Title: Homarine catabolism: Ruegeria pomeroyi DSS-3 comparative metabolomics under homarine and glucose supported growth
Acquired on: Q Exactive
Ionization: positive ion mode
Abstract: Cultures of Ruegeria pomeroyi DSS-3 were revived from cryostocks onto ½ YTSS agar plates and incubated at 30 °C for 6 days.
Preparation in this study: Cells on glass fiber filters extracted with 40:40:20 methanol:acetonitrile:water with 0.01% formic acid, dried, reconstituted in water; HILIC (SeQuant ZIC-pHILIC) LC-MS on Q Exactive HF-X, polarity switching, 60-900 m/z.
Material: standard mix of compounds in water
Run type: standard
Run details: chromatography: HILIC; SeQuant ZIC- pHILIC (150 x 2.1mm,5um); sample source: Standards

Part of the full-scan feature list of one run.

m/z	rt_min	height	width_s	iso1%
93.0453	0.71	4.1e4	146	-
127.0728	0.72	5.0e4	12	-
60.0582	0.76	7.5e4	9	-
91.0508	0.77	1.2e5	33	-
60.0582	0.93	7.7e4	20	-
162.9071	0.93	2.4e4	67	-
316.1883	0.95	3.6e4	36	-
228.2322	0.95	2.2e4	42	-
105.0451	0.97	5.8e4	48	-
78.9563	1.00	2.5e4	68	-
84.0644	1.03	1.2e5	53	-
137.0822	1.03	2.3e4	27	-
493.3272	1.03	2.3e4	64	-
88.0511	1.05	9.3e4	20	-
128.9537	1.08	1.3e5	79	-
94.0656	1.13	7.9e4	26	-
133.0635	1.14	2.3e4	26	-
62.9825	1.17	5.1e4	117	-
144.9275	1.19	4.3e4	75	-
145.9855	1.19	2.2e4	47	-
107.9672	1.21	2.7e4	67	-
538.1634	1.21	2.2e4	62	-
702.2137	1.22	3.6e4	9	66
297.0827	1.22	2.8e4	13	-
776.2317	1.22	2.5e4	9	-
371.1012	1.22	2.4e4	9	-
584.4006	1.24	2.1e5	10	34
554.1762	1.24	6.0e4	8	47
628.1948	1.24	5.3e4	7	51
223.0637	1.24	3.6e4	16	-
592.1734	1.24	2.5e4	12	-
496.3482	1.25	1.7e5	11	28
569.0979	1.25	5.5e4	15	29
389.1116	1.25	5.1e4	10	38
480.1576	1.25	5.0e4	9	40
463.1306	1.25	2.7e4	8	-
406.1385	1.25	2.5e4	10	-
452.3218	1.25	2.4e4	12	-
564.1426	1.27	2.6e5	14	29
190.0500	1.27	4.2e4	102	-
335.0109	1.28	4.5e4	8	-
279.1590	1.32	4.9e4	19	-
192.1748	1.32	2.9e4	49	-
440.2857	1.32	2.8e4	12	-
566.1380	1.33	4.8e4	15	-
415.2112	1.36	4.6e4	19	-
488.1807	1.36	2.4e4	8	-
453.0476	1.38	1.0e5	8	22
265.0564	1.38	1.0e5	9	-
91.0508	1.38	9.5e4	29	-
518.1550	1.38	5.8e4	10	-
369.1998	1.38	4.8e4	11	-
563.1109	1.38	4.4e4	13	-
371.1680	1.38	2.7e4	6	-
415.0914	1.39	2.0e5	10	19
394.2438	1.39	8.0e4	10	-
294.2063	1.39	6.4e4	61	-
459.0555	1.39	6.3e4	10	-
407.2388	1.39	4.6e4	9	-
484.3119	1.39	4.3e4	22	-
311.2328	1.39	4.0e4	14	-
387.1801	1.39	4.0e4	19	-
445.2334	1.39	3.8e4	22	-
851.1569	1.39	2.9e4	6	-
267.9516	1.39	2.7e4	7	-
370.1354	1.39	2.5e4	6	-
209.1537	1.39	2.2e4	31	-
421.2179	1.39	2.2e4	8	-
283.0669	1.41	8.3e4	9	-
133.0319	1.41	7.9e4	11	-
366.2487	1.41	4.2e4	25	-
265.9536	1.41	3.6e4	7	-
202.1439	1.41	3.5e4	13	-
410.2386	1.41	3.3e4	8	-
105.0373	1.41	2.6e4	10	-
61.0114	1.41	2.2e4	7	-
380.2280	1.42	1.6e5	10	19
380.2643	1.42	1.2e5	14	-
303.1438	1.42	6.8e4	11	-
245.1384	1.42	6.6e4	19	-
408.2228	1.42	3.5e4	10	-
356.1561	1.42	3.4e4	12	-
648.1608	1.42	2.9e4	9	-
347.0595	1.42	2.9e4	7	-
391.2077	1.42	2.3e4	7	-
332.1855	1.42	2.3e4	46	-
111.0808	1.42	2.2e4	21	-
181.1222	1.42	2.1e4	7	-
428.2756	1.42	2.1e4	8	-
366.2123	1.44	2.5e5	14	-
393.2595	1.44	1.3e5	11	27
261.1333	1.44	1.0e5	14	-
328.1247	1.44	5.6e4	21	-
342.1040	1.44	4.8e4	8	-
407.2024	1.44	3.6e4	9	-
223.1078	1.44	3.4e4	11	-
436.2177	1.44	2.2e4	6	-
291.1800	1.46	1.7e5	12	-
277.1547	1.46	1.1e5	12	-
393.2228	1.46	8.0e4	8	-
